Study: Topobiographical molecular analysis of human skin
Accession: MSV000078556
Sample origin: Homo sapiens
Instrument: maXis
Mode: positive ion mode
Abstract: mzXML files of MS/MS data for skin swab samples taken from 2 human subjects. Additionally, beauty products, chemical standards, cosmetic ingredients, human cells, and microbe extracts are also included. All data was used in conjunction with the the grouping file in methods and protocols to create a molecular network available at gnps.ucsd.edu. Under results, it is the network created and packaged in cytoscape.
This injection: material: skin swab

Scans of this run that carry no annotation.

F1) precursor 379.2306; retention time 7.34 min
OTHER PEAKS [0-25%]	105.034,110.975,122.105,124.077,128.983,131.046,133.980,144.952,151.960,175.094,175.146,175.997,176.067,177.068,178.069,200.029,201.071,204.081,205.076,206.088,232.110,238.217,245.152,263.175,278.098,303.229,334.157,334.217,337.102,337.163,339.175,377.306
MAIN PEAKS [25-100%]	203.071,232.076,250.086,251.087

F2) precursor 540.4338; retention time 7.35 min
OTHER PEAKS [0-25%]	133.085,177.111,197.229,221.136,285.278,329.302,435.363,525.426
MAIN PEAKS [25-100%]	327.200,523.419,524.423

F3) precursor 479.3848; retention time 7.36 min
OTHER PEAKS [0-25%]	97.096,113.128,115.114,117.090,126.098,127.147,134.087,136.120,175.102,179.134,195.123,196.124,197.224,214.083,221.142,222.136,229.061,239.145,241.200,284.174,285.278,286.274,329.303,330.307,339.230,391.341,392.345,435.373,436.368,443.353,465.375,468.307,477.320
MAIN PEAKS [25-100%]	133.085,177.112,283.174

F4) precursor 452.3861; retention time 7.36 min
OTHER PEAKS [0-25%]	133.085,177.110,239.148,240.151,285.277,413.377,436.370,437.372
MAIN PEAKS [25-100%]	435.367

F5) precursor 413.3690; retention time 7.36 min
OTHER PEAKS [0-25%]	93.071,105.067,107.083,117.067,119.083,130.078,135.092,145.106,155.081,155.106,156.096,159.113,173.134,177.162,185.136,188.154,198.138,199.146,203.177,205.165,226.062,226.143,231.172,255.213,271.218,273.026,273.227,275.270,297.259,299.278,410.448,411.351
MAIN PEAKS [25-100%]	187.149,273.256,395.366,396.370

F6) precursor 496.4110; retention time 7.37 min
OTHER PEAKS [0-25%]	133.085,177.111,284.179,285.277,329.302,413.320,480.397,481.400
MAIN PEAKS [25-100%]	283.176,479.394

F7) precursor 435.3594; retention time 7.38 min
OTHER PEAKS [0-25%]	113.133,117.087,120.046,127.146,135.099,139.141,141.055,142.167,147.109,151.094,177.111,189.170,191.179,195.120,197.226,203.172,217.095,221.137,240.150,241.251,267.122,281.233,285.278,324.712,329.305,330.306,347.312,357.850,372.196,389.343,391.337,397.343,414.385
MAIN PEAKS [25-100%]	133.085,239.148,435.366

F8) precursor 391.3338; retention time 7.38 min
OTHER PEAKS [0-25%]	95.050,107.071,111.117,125.133,134.088,141.161,142.166,149.018,151.095,153.070,159.118,167.033,171.097,175.146,177.112,196.124,197.228,199.021,200.207,202.121,223.136,229.037,251.044,259.114,268.084,268.166,285.282,286.277,303.281,329.292,347.263,349.215,380.706,389.205
MAIN PEAKS [25-100%]	133.085,195.122

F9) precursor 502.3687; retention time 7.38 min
OTHER PEAKS [0-25%]	95.046,111.042,155.983,177.107,197.082,200.117,203.129,209.077,209.134,217.142,217.192,222.139,234.071,249.222,251.172,271.110,277.293,285.104,315.178,338.198,363.241,365.172,368.298,428.745,434.242,464.348,465.433,468.281,470.344,470.378,481.294,484.401,499.374
MAIN PEAKS [25-100%]	227.127,467.330,502.376

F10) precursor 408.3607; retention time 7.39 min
OTHER PEAKS [0-25%]	133.085,177.111,392.344
MAIN PEAKS [25-100%]	195.122,391.341

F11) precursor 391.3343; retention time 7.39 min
OTHER PEAKS [0-25%]	107.070,111.116,125.132,127.149,134.088,135.084,141.163,145.099,151.096,152.065,178.117,196.125,197.223,241.252,252.049,285.274,286.275,295.253,325.845
MAIN PEAKS [25-100%]	133.085,177.111,195.122,251.045,391.339

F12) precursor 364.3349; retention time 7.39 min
OTHER PEAKS [0-25%]	152.100,197.226,285.280,348.318
MAIN PEAKS [25-100%]	133.086,151.097,347.314

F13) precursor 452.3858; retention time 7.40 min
OTHER PEAKS [0-25%]	148.122,177.109,223.145,225.235,241.251,251.046,285.276,329.303,353.220,413.180,437.371
MAIN PEAKS [25-100%]	133.085,239.148,435.367,436.371

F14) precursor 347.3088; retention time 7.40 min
OTHER PEAKS [0-25%]	105.034,107.073,115.091,121.101,127.149,134.086,141.161,146.010,152.100,153.096,163.071,164.075,165.081,190.065,195.178,197.225,198.235,207.101,209.131,263.166,272.146,293.082,328.283
MAIN PEAKS [25-100%]	133.086,151.096

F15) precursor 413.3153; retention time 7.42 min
OTHER PEAKS [0-25%]	175.981,217.192
MAIN PEAKS [25-100%]	98.072,107.071,129.053,131.083,137.133,139.074,143.110,145.108,151.005,167.023,177.128,179.111,179.134,185.128,191.143,206.200,213.173,239.240,248.150,267.151,273.031,274.026,275.034,324.218,374.713,379.314,381.295,394.293,395.486,397.375,407.260,411.250,411.333,411.359

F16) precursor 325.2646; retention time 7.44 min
MAIN PEAKS [25-100%]	107.086,109.063,109.105,129.089,135.112,149.130,155.175,159.135,163.145,181.159,233.126,237.147,242.288,250.907,260.142,265.250,267.008,270.224,277.916,281.283,285.277,290.297,303.281,307.185,307.684,311.293,314.716,323.080,323.185

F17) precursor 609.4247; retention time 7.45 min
OTHER PEAKS [0-25%]	93.070,117.067,129.094,131.089,145.101,158.103,173.044,183.113,184.128,185.140,186.137,195.107,230.173,233.224,251.192,259.165,271.238,280.261,295.185,296.180,309.275,317.236,330.278,371.242,394.351,411.423,412.365,413.374,430.374,571.454,607.369,607.408
MAIN PEAKS [25-100%]	191.055,393.353,411.361,429.369

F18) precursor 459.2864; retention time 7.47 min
OTHER PEAKS [0-25%]	95.082,105.036,106.041,109.029,125.023,127.038,139.000,153.019,171.030,177.115,181.015,191.179,200.025,215.143,218.038,225.172,240.043,251.160,255.084,257.223,261.111,267.174,285.279,300.235,329.155,330.177,336.208,340.227,439.128,441.340,456.363
MAIN PEAKS [25-100%]	199.022,217.034,273.096,385.230,457.358

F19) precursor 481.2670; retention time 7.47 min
MAIN PEAKS [25-100%]	112.084,125.058,126.094,133.089,141.108,144.085,153.092,187.026,193.123,211.236,217.199,219.039,221.136,240.231,245.136,261.221,265.169,265.270,271.228,283.259,313.275,315.242,333.117,425.339,426.310,427.355,433.265,436.385,444.349,445.355,448.378,461.371,466.390,467.391,473.333,479.316

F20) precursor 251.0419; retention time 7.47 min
OTHER PEAKS [0-25%]	99.986,135.041,135.117,151.052,152.061,153.076,164.153,170.157,208.109,209.054,211.094,219.151,230.973,231.203,233.230,234.041,249.166
MAIN PEAKS [25-100%]	251.045

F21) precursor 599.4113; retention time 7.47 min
OTHER PEAKS [0-25%]	102.064,107.085,109.098,135.115,138.094,141.110,142.113,189.110,193.111,207.170,237.184,284.122,287.237,313.268,331.743,339.281,367.707,377.196,394.215,397.379,414.393,425.356,426.221,427.355,491.268,571.877,587.911,591.420,593.317,595.896,597.445
MAIN PEAKS [25-100%]	309.279,365.135,590.898,593.374,596.384

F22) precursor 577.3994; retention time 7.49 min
OTHER PEAKS [0-25%]	102.068,121.101,124.079,125.097,133.084,149.133,199.145,207.089,261.108,262.112,298.165,301.173,309.216,311.281,313.273,337.102,353.314,365.130,425.335,445.378,496.413,521.393,522.390,539.395,558.835,559.427,568.897,569.392,569.901,570.409,571.863,574.422,575.244,575.393
MAIN PEAKS [25-100%]	309.278,310.283

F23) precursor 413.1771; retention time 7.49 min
OTHER PEAKS [0-25%]	107.087,119.088,133.100,142.075,147.122,151.113,158.101,163.105,169.101,171.113,175.110,177.162,179.038,188.877,195.125,200.155,218.063,219.012,221.044,247.246,251.267,252.050,273.030,273.256,275.281,294.210,310.256,330.332,353.321,364.397,392.305,394.402,411.270,411.311,411.358
MAIN PEAKS [25-100%]	413.183

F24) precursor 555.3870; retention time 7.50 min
OTHER PEAKS [0-25%]	109.102,131.068,133.084,176.116,181.125,227.165,239.158,265.139,265.253,283.155,313.267,400.058,473.319,535.362,535.835,537.381,539.392,539.446,540.392,547.387,547.881,547.934,549.361,549.863,550.374,552.386,553.293,553.375
MAIN PEAKS [25-100%]	309.278,310.279,546.880

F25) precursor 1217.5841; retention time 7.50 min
MAIN PEAKS [25-100%]	105.032,132.086,139.114,141.070,177.090,183.101,201.109,202.116,226.137,246.156,251.147,273.169,377.195,402.222,474.281,545.234,559.292,601.315,641.314,695.367,696.362,745.341,799.389,841.415,842.412,945.445,946.447,959.487,999.479,1000.469,1095.563,1212.648,1213.666,1214.656,1215.674,1215.810

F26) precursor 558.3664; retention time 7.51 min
OTHER PEAKS [0-25%]	111.120,133.085,210.113,227.165,233.110,245.084,254.146,291.074,301.138,310.280,311.283,313.276,349.180,481.277,543.395,546.881,547.383,547.878,548.383,549.371,549.865,550.358,550.873,556.404
MAIN PEAKS [25-100%]	309.278,555.399,555.898

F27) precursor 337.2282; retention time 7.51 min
OTHER PEAKS [0-25%]	109.103,111.118,122.030,141.980,163.069,175.107,230.094,252.197,258.069,271.946,290.152,297.167,298.227,306.284,311.314,335.214,335.312
MAIN PEAKS [25-100%]	335.252,337.232

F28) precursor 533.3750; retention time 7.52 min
OTHER PEAKS [0-25%]	93.074,109.102,112.091,121.101,133.082,141.113,163.145,265.163,310.228,313.273,397.771,408.282,452.396,453.396,514.377,516.361,525.270,525.868,526.375,527.344,527.851,528.355,531.364
MAIN PEAKS [25-100%]	309.278,310.280,524.871,525.375

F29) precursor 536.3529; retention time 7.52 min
OTHER PEAKS [0-25%]	107.088,119.088,133.089,149.130,177.165,218.095,310.281,311.251,311.282,320.221,323.184,343.215,450.326,457.349,481.264,524.867,525.368,527.348,527.850,528.350,533.382,534.387
MAIN PEAKS [25-100%]	309.278,533.883

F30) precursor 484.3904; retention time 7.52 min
OTHER PEAKS [0-25%]	92.049,97.069,126.092,139.074,139.093,141.110,156.114,187.143,227.128,233.071,241.159,245.138,252.235,314.762,323.302,327.297,328.319,341.309,388.707,413.374,418.360,427.318,436.375,439.342,448.378,449.325,452.337,464.365,467.329,468.390,481.362,481.752,482.262
MAIN PEAKS [25-100%]	138.090,466.388,467.390

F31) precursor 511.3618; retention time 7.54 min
OTHER PEAKS [0-25%]	102.066,111.120,121.103,125.062,133.084,135.115,144.075,167.104,193.127,211.094,217.110,329.216,362.214,383.714,469.370,473.285,491.850,503.357,503.863,505.836,507.990,509.342
MAIN PEAKS [25-100%]	309.277,310.281,502.855,505.336

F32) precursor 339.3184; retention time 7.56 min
OTHER PEAKS [0-25%]	97.100,105.033,107.087,109.099,121.104,125.093,125.130,130.099,135.110,136.120,137.134,139.988,149.132,154.130,163.073,167.140,177.162,182.162,185.150,234.223,237.185,237.227,239.226,247.245,279.303,300.173,303.301,304.300,321.314,337.314
MAIN PEAKS [25-100%]	337.104

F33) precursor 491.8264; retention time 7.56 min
OTHER PEAKS [0-25%]	107.087,109.101,123.118,127.111,135.114,143.108,174.068,199.095,221.139,229.124,265.244,276.155,312.740,342.213,353.300,455.336,456.341,457.372,472.830,475.380,476.397,477.388,481.840,484.323,489.353,489.858
MAIN PEAKS [25-100%]	309.277,310.277,480.842,481.345,483.320,483.829,491.832

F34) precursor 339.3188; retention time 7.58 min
OTHER PEAKS [0-25%]	91.055,105.031,111.117,121.101,123.118,133.002,135.116,141.162,143.113,149.132,153.125,153.161,163.073,177.131,191.176,214.190,227.160,237.220,247.249,251.238,255.228,257.237,258.257,295.298,301.139,303.306,304.308,321.276,321.315,337.149,337.237
MAIN PEAKS [25-100%]	337.105

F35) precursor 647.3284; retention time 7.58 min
OTHER PEAKS [0-25%]	95.046,121.103,123.045,131.010,135.099,142.937,149.062,159.082,178.122,187.105,188.137,193.122,205.029,237.070,239.111,277.220,285.181,310.273,371.184,411.366,456.265,456.350,493.257,496.787,525.337,528.398,595.415,630.323,635.394,644.409,645.395
MAIN PEAKS [25-100%]	337.104,527.393,543.394,567.448,645.469

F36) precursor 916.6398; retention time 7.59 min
OTHER PEAKS [0-25%]	133.087,229.920,291.939,321.927,341.939,433.940,565.965,677.973,789.987,899.631,901.624,914.649
MAIN PEAKS [25-100%]	309.278,310.280

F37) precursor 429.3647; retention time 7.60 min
OTHER PEAKS [0-25%]	93.072,107.087,118.072,121.068,121.101,128.115,143.086,145.101,147.081,149.132,187.113,197.128,213.166,235.176,255.205,257.193,266.206,295.241,299.279,303.237,313.264,331.257,335.264,341.281,345.275,359.295,383.365,393.348,394.351,409.342,412.365,413.367,427.315,427.351
MAIN PEAKS [25-100%]	411.358,429.370

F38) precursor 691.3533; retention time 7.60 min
OTHER PEAKS [0-25%]	107.087,121.099,139.074,140.082,233.074,237.078,239.166,265.101,270.109,285.134,319.229,335.181,352.297,385.737,391.268,434.216,451.326,453.242,457.761,571.624,590.424,591.432,636.954,683.438,687.545,689.426
MAIN PEAKS [25-100%]	239.088,307.181,337.101,365.134,571.417,572.420,573.412,680.975,688.437,689.486

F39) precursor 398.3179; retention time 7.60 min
OTHER PEAKS [0-25%]	95.071,100.049,101.058,106.077,107.082,110.104,111.114,121.061,122.103,124.073,133.096,135.112,143.098,146.103,147.117,151.147,158.121,171.175,173.134,187.143,189.164,193.119,193.163,199.172,208.201,209.183,213.166,241.222,261.214,321.311,322.317,339.325,381.317,395.365,396.372
MAIN PEAKS [25-100%]	380.314

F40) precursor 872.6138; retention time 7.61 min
OTHER PEAKS [0-25%]	135.117,163.146,310.281,365.133,595.317,855.602,856.604
MAIN PEAKS [25-100%]	309.277
